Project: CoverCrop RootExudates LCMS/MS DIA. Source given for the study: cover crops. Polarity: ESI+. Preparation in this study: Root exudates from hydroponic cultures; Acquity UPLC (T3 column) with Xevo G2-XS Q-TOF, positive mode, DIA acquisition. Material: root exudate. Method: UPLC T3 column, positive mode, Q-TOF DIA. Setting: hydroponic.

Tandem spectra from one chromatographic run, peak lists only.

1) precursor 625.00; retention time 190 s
strong (>30%): 114.0915 201.0470 227.1752 279.0936 305.1571 315.1340 380.0945 381.1995 393.2466 411.1916 456.2126 474.2479
medium (5-30%): 84.9605 91.0543 100.1123 135.0331 148.1123 150.0555 269.1284 309.1821 316.1378 347.1585 349.1726 383.1951 394.2495 428.2170 457.2141 475.2523

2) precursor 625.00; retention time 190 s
strong (>30%): 114.0917 227.1754 315.1337 380.0952 381.1992 393.2468 456.2125 474.2480
medium (5-30%): 91.0551 100.1128 131.1189 135.0319 148.1123 150.0552 201.0470 269.1288 279.0938 305.1572 309.1826 316.1379 358.2702 381.0993 383.1972 394.2487 411.1909 428.2178 457.2140 475.2510

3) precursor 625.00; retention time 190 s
strong (>30%): 114.0918 380.0953 381.1993 393.2470 474.2490
medium (5-30%): 91.0550 95.0502 100.1129 105.0708 131.1189 135.0329 150.0554 201.0463 227.1756 279.0945 284.1294 291.1699 296.1614 309.1825 315.1344 358.2708 382.1999 383.1963 394.2504 411.1924 428.2180 456.2130 475.2518

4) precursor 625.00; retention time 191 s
strong (>30%): 114.0917 380.0957 381.2000 393.2478 474.2486
medium (5-30%): 91.0538 95.0503 100.1123 105.0699 131.1181 135.0322 150.0552 162.1026 201.0470 227.1759 228.1610 279.0938 296.1617 309.1816 315.1351 341.2064 358.2703 381.1002 382.1992 394.2518 411.1920 456.2123 475.2517

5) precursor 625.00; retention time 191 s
strong (>30%): 114.0919 380.0954 381.2000 393.2474 474.2487
medium (5-30%): 91.0542 95.0500 100.1119 105.0702 131.1182 135.0322 150.0556 162.1020 201.0468 227.1754 279.0937 291.1698 296.1612 309.1810 315.1349 323.1969 341.2068 358.2709 381.0985 382.2010 475.2525 488.2281 507.2096

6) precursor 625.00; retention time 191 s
strong (>30%): 114.0917 150.0549 201.0472 296.1603 380.0952 381.1992 474.2479
medium (5-30%): 91.0539 95.0496 100.1121 105.0705 120.0816 131.1202 135.0317 162.1023 218.0429 227.1755 279.0931 291.1681 309.1821 341.2044 358.2691 381.0985 382.2018 393.2469 475.2523 488.2279 507.2089

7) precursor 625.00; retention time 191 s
strong (>30%): 114.0919 150.0551 296.1615 380.0952 381.2000 474.2484
medium (5-30%): 91.0540 95.0495 100.1122 105.0701 107.0385 122.0605 135.0325 162.1022 201.0468 218.0433 279.0934 291.1684 309.1826 328.1922 358.2697 381.0990 382.2007 393.2450 433.2609 475.2528 488.2278 507.2089

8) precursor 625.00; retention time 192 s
strong (>30%): 150.0551 296.1606 380.0949
medium (5-30%): 84.9598 91.0542 95.0494 100.1124 107.0380 114.0923 122.0601 135.0322 146.0608 162.1026 177.0552 178.0511 201.0475 218.0430 279.0940 284.1286 309.1820 328.1915 358.2689 381.0995 381.2002 433.2604 470.3698 474.2495 488.2278

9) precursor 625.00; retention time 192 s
strong (>30%): 150.0550 296.1610 380.0949
medium (5-30%): 84.9597 91.0543 95.0498 100.1121 107.0378 114.0921 120.0812 122.0606 135.0317 146.0607 162.1021 177.0545 178.0517 201.0469 218.0426 279.0932 284.1296 328.1910 358.2697 381.0993 381.2000 433.2593 470.3713 474.2484 488.2291

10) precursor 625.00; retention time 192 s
strong (>30%): 150.0551 380.0952
medium (5-30%): 84.9605 91.0542 95.0492 100.1120 107.0375 112.0401 114.0922 120.0812 122.0609 135.0323 146.0604 162.1022 167.0629 177.0557 178.0498 201.0466 218.0423 279.0938 284.1288 296.1610 328.1910 358.2700 381.0995 385.3163 433.2602 470.3703

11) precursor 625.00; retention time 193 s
strong (>30%): 150.0554 380.0952
medium (5-30%): 84.9597 91.0544 95.0495 100.1124 107.0378 114.0918 120.0811 122.0604 135.0322 146.0591 162.1022 167.0648 177.0544 178.0497 201.0469 218.0428 224.1059 279.0938 284.1275 296.1604 310.1810 328.1913 358.2705 381.0991 433.2593 470.3706

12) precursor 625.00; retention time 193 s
strong (>30%): 150.0550 296.1612 380.0952
medium (5-30%): 84.9606 91.0545 95.0497 100.1124 107.0377 114.0921 120.0817 122.0605 135.0320 162.1027 177.0553 178.0510 201.0471 218.0428 224.1070 279.0937 284.1282 310.1805 328.1906 358.2704 381.0985 433.2598 443.3220 470.3700
weak (<5%): 297.1649

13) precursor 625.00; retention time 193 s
strong (>30%): 150.0550 296.1610 380.0956
medium (5-30%): 84.9603 91.0539 95.0499 100.1126 107.0374 114.0922 122.0608 123.0457 135.0320 162.1024 177.0552 178.0507 201.0471 218.0430 224.1067 279.0941 284.1292 297.1652 328.1915 356.2228 358.2699 381.0998 433.2599 443.3223 470.3697

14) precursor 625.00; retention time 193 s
strong (>30%): 150.0554 296.1608 380.0954
medium (5-30%): 91.0546 95.0498 100.1127 107.0374 114.0921 122.0609 135.0323 162.1026 167.0651 177.0553 178.0501 201.0469 218.0428 279.0942 284.1298 297.1649 328.1918 356.2241 381.1001 433.2611 470.3705
weak (<5%): 123.0443 310.1786 358.2713 471.3745

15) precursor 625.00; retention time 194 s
strong (>30%): 150.0551 296.1607 380.0951
medium (5-30%): 91.0545 95.0492 100.1123 107.0380 114.0926 122.0609 135.0319 162.1023 167.0619 177.0556 178.0510 201.0468 218.0431 279.0936 297.1637 328.1907 381.0984 433.2600 470.3702
weak (<5%): 84.9600 112.0399 123.0447 284.1286 356.2217 471.3734

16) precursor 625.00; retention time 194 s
strong (>30%): 150.0552 296.1613 380.0949
medium (5-30%): 91.0546 95.0495 100.1125 107.0377 114.0924 122.0608 135.0316 162.1023 167.0619 177.0553 178.0513 201.0470 218.0423 279.0940 297.1638 328.1914 381.0987 470.3701
weak (<5%): 84.9603 112.0401 115.0543 123.0453 145.0297 356.2206 433.2609

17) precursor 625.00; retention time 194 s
strong (>30%): 150.0553 380.0953
medium (5-30%): 91.0544 95.0499 100.1121 107.0382 112.0401 114.0926 122.0604 135.0320 162.1012 167.0612 177.0554 178.0518 201.0474 218.0424 279.0935 296.1609 328.1918 356.2234 381.0987 470.3707
weak (<5%): 123.0443 145.0294 297.1641 310.1791 371.1987 396.0727

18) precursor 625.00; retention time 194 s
strong (>30%): 150.0551 380.0954
medium (5-30%): 91.0539 95.0493 100.1128 107.0374 112.0403 114.0921 122.0604 135.0323 162.1017 167.0616 177.0553 178.0508 201.0471 218.0426 279.0939 296.1602 312.1960 328.1916 356.2222 371.1974 381.0986 470.3696
weak (<5%): 84.9596 115.0542 151.0583 204.1389

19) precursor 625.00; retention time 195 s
strong (>30%): 150.0551 380.0954
medium (5-30%): 91.0546 95.0497 100.1127 107.0372 112.0400 114.0921 122.0610 135.0323 167.0611 178.0508 201.0472 218.0433 279.0937 296.1612 312.1967 328.1913 356.2217 371.1975 381.0990 470.3710
weak (<5%): 84.9605 115.0544 123.0447 177.0544 204.1393 330.2067

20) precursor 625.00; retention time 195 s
strong (>30%): 150.0552 380.0952
medium (5-30%): 91.0539 95.0497 100.1123 107.0380 112.0401 114.0924 122.0603 135.0317 178.0504 201.0466 218.0424 279.0931 312.1953 328.1917 330.2062 356.2220 371.1972 381.0982 470.3704
weak (<5%): 84.9598 115.0545 123.0443 167.0611 177.0556 377.1433 393.2480

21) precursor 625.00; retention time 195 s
strong (>30%): 150.0552 380.0955
medium (5-30%): 95.0498 100.1127 107.0381 114.0931 122.0608 135.0322 178.0511 201.0472 218.0428 279.0941 312.1960 330.2077 356.2225 371.1982 381.0995 470.3702
weak (<5%): 84.9605 91.0542 112.0400 115.0542 123.0445 151.0588 162.0554 202.0584 328.1937 377.1436

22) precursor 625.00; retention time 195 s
strong (>30%): 150.0553 380.0952
medium (5-30%): 95.0496 100.1128 107.0377 122.0601 135.0320 178.0505 201.0469 218.0426 279.0937 312.1960 330.2068 371.1964 381.0985
weak (<5%): 91.0548 114.0931 123.0446 151.0576 162.0561 185.0434 313.2003 356.2236 377.1412 393.2456 470.3687

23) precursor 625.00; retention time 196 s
strong (>30%): 135.0319 150.0553 380.0952
medium (5-30%): 95.0497 107.0375 122.0600 123.0447 178.0504 201.0469 218.0424 279.0945 312.1963 330.2065 371.1968 381.0988
weak (<5%): 100.1126 151.0580 162.0555 313.2011 356.2226 470.3702

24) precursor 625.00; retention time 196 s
strong (>30%): 135.0318 150.0552 380.0953
medium (5-30%): 95.0496 107.0374 122.0605 123.0453 178.0503 201.0468 218.0429 279.0943 312.1963 330.2070 371.1973 381.0988
weak (<5%): 100.1126 151.0581 162.0557 185.0429 313.1994 470.3693

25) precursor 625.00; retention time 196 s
strong (>30%): 150.0551 312.1960 380.0953
medium (5-30%): 95.0496 107.0374 122.0603 123.0448 135.0320 178.0502 218.0425 279.0934 313.1995 330.2065 371.1969 381.0988
weak (<5%): 100.1123 151.0584 162.0558 201.0468 331.2104 356.2221 470.3699

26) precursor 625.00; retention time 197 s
strong (>30%): 150.0554 312.1964 330.2072 380.0957
medium (5-30%): 95.0495 100.1126 107.0379 122.0606 123.0449 135.0321 162.0556 178.0507 201.0473 218.0430 279.0945 313.2004 331.2104 371.1972 381.0990
weak (<5%): 151.0587 328.1916 356.2224 372.2005 377.1424 393.2470 470.3708

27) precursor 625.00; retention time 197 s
strong (>30%): 150.0552 312.1963 330.2067 380.0954
medium (5-30%): 95.0497 100.1130 107.0382 122.0602 123.0459 135.0319 162.0553 178.0508 201.0466 218.0429 279.0944 313.1994 328.1911 331.2099 356.2220 371.1973 372.2005 377.1424 381.0991 393.2466
weak (<5%): 136.0759 169.0767 212.1075 385.3191

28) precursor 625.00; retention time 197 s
strong (>30%): 312.1961 330.2066 380.0953
medium (5-30%): 95.0496 107.0382 135.0319 150.0551 162.0550 201.0470 218.0426 279.0945 313.1996 331.2104 356.2210 371.1968 372.1993 377.1423 381.0999 393.2472
weak (<5%): 91.0547 100.1129 122.0603 169.0774 204.9813 210.1487 212.1078 328.1909 385.3171

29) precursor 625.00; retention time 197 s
strong (>30%): 312.1961 330.2068
medium (5-30%): 150.0556 162.0549 201.0471 279.0934 313.1992 331.2097 356.2212 371.1968 372.2007 377.1429 380.0954 393.2466
weak (<5%): 91.0542 95.0499 100.1128 135.0323 136.0770 204.9817 210.1493 212.1073 328.1913 381.0985

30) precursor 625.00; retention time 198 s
strong (>30%): 312.1963 330.2066
medium (5-30%): 162.0555 279.0943 313.1994 331.2101 356.2215 371.1972 372.2001 377.1418 380.0958 393.2467
weak (<5%): 100.1122 150.0552 201.0476 212.1068 328.1912

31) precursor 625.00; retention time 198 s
strong (>30%): 312.1959 330.2063
medium (5-30%): 162.0553 201.0466 279.0937 313.1995 331.2091 356.2201 371.1964 393.2464
weak (<5%): 212.1071 328.1902 372.1997 377.1426 380.0960

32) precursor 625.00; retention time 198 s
strong (>30%): 312.1961 330.2069
medium (5-30%): 162.0555 313.1997 328.1910 331.2104 371.1971 372.2002
weak (<5%): 201.0468 212.1075 279.0939 356.2212 377.1431

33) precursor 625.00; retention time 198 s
strong (>30%): 312.1959 330.2064
medium (5-30%): 162.0550 279.0939 313.1998 328.1910 331.2096 371.1968 372.2004
weak (<5%): 201.0470 212.1075 356.2190 377.1416

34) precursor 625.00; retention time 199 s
strong (>30%): 312.1964 330.2067
medium (5-30%): 162.0554 279.0943 313.1998 328.1912 331.2101 371.1975 372.2000
weak (<5%): 91.0544 136.0760 201.0475 212.1073 356.2205 377.1429

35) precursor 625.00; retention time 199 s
strong (>30%): 312.1962 330.2067
medium (5-30%): 162.0550 313.1995 331.2099 371.1967 372.1999
weak (<5%): 201.0471 212.1069 279.0934 328.1907 356.2213 377.1428 470.3700 512.1374

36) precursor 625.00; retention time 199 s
strong (>30%): 312.1960 330.2066
medium (5-30%): 162.0549 313.1993 331.2098 371.1967
weak (<5%): 201.0471 212.1073 279.0939 312.3751 356.2204 372.1992 470.3699 512.1371

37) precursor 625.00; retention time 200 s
strong (>30%): 312.1967
medium (5-30%): 313.2002 330.2076 371.1978
weak (<5%): 162.0556 212.1076 312.3759 331.2107 356.2218 512.1393

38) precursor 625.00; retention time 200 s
strong (>30%): 312.1962
medium (5-30%): 313.2002 330.2066 371.1967
weak (<5%): 162.0551 212.1074 356.2209 512.1375

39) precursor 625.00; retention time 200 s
strong (>30%): 312.1963
medium (5-30%): 162.0550 313.1993 371.1968
weak (<5%): 212.1073 312.3752 330.2067 349.1837 356.2214 372.2000

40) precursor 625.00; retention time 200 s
strong (>30%): 312.1962 371.1972
medium (5-30%): 162.0551 313.1998 349.1837 372.2010
weak (<5%): 136.0761 208.0609 212.1071 279.0941 312.3752 330.2068 356.2209

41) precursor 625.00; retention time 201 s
strong (>30%): 312.1962 371.1970
medium (5-30%): 136.0763 162.0553 208.0612 266.1184 279.0941 313.1996 330.2073 349.1834 372.2002
weak (<5%): 89.0602 103.0531 105.0702 133.0866 144.0443 149.0234 163.0586 165.0560 182.0821 201.0470 212.1073 284.1291 356.2213 363.1641 377.1422

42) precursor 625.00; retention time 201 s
strong (>30%): 162.0552 312.1967 371.1973
medium (5-30%): 105.0703 133.0862 136.0759 201.0479 208.0611 266.1180 279.0941 284.1284 313.1996 330.2072 349.1839 372.2005
weak (<5%): 89.0603 91.0546 103.0540 114.0920 144.0450 163.0585 165.0561 182.0814 238.1233 312.1246 363.1639 377.1425 564.2198

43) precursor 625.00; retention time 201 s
strong (>30%): 162.0552 312.1961 371.1967
medium (5-30%): 89.0597 105.0703 133.0858 136.0762 201.0474 208.0607 266.1186 279.0936 284.1286 313.1998 349.1833 372.1999 377.1430
weak (<5%): 91.0546 103.0540 114.0916 144.0446 164.1076 165.0560 182.0809 328.1920 330.2061 350.1874 363.1642 564.2191

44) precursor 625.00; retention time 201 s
strong (>30%): 162.0554 349.1838 371.1969
medium (5-30%): 89.0601 91.0549 105.0700 114.0922 133.0863 136.0759 164.1076 201.0473 208.0607 266.1185 279.0942 284.1295 312.1960 328.1927 330.2075 350.1885 363.1639 372.2002 377.1426
weak (<5%): 100.1129 103.0543 144.0459 313.2014 319.1379 470.3698

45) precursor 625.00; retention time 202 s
strong (>30%): 162.0552 349.1836 371.1967
medium (5-30%): 84.9602 89.0599 91.0545 100.1126 103.0396 105.0700 114.0923 133.0861 136.0766 164.1070 201.0467 203.1390 208.0621 266.1174 279.0943 312.1967 319.1372 327.2016 328.1924 350.1877 363.1646 372.2002 377.1419 470.3704 495.2427

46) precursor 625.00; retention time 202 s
strong (>30%): 133.0866 164.1075 349.1834 371.1967 377.1421
medium (5-30%): 84.9599 89.0599 91.0542 100.1120 103.0390 114.0919 130.0647 162.0553 177.1118 193.1340 201.0474 203.1396 279.0935 312.1954 319.1368 327.2020 328.1912 350.1876 363.1622 372.2000 470.3708 491.2154 495.2422

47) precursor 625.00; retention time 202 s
strong (>30%): 89.0602 133.0862 328.1911 349.1837 377.1430
medium (5-30%): 84.9601 91.0542 100.1126 103.0400 114.0921 162.0561 164.1072 177.1129 193.1345 201.0473 203.1385 279.0939 312.1959 319.1373 327.2019 329.1941 350.1871 363.1635 371.1970 445.1768 470.3706 491.2125 495.2428

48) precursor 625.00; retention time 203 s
strong (>30%): 89.0599 133.0862 328.1914 349.1834 377.1418
medium (5-30%): 84.9607 87.0456 91.0545 100.1127 103.0404 114.0924 130.0658 164.1071 177.1114 193.1339 201.0471 203.1389 279.0943 310.1795 319.1368 327.2016 329.1945 350.1883 363.1640 371.1967 445.1763 470.3701 495.2403

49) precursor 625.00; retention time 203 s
strong (>30%): 133.0863 328.1918 349.1834 377.1425
medium (5-30%): 84.9602 89.0600 91.0551 100.1123 103.0391 114.0918 164.1076 177.1126 193.1328 201.0469 203.1394 279.0930 310.1799 312.1966 315.1348 319.1365 327.2009 329.1944 350.1870 363.1639 378.1479 445.1742 470.3700 495.2425

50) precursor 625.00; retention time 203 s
strong (>30%): 89.0600 133.0863 328.1911 349.1838 377.1423
medium (5-30%): 84.9598 91.0548 100.1121 103.0399 114.0921 130.0659 173.0731 177.1127 191.0831 193.1341 201.0474 203.1392 279.0941 310.1797 312.1969 319.1366 327.2011 329.1947 350.1876 363.1632 378.1460 445.1751 495.2433

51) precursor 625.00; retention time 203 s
strong (>30%): 133.0862 319.1365 328.1912 349.1832 377.1420
medium (5-30%): 84.9600 89.0596 91.0547 100.1125 103.0394 114.0921 130.0648 158.0602 177.1120 191.0826 193.1336 201.0468 203.1393 267.1136 279.0940 310.1818 312.1971 327.2004 329.1941 350.1869 363.1621 378.1455 495.2409
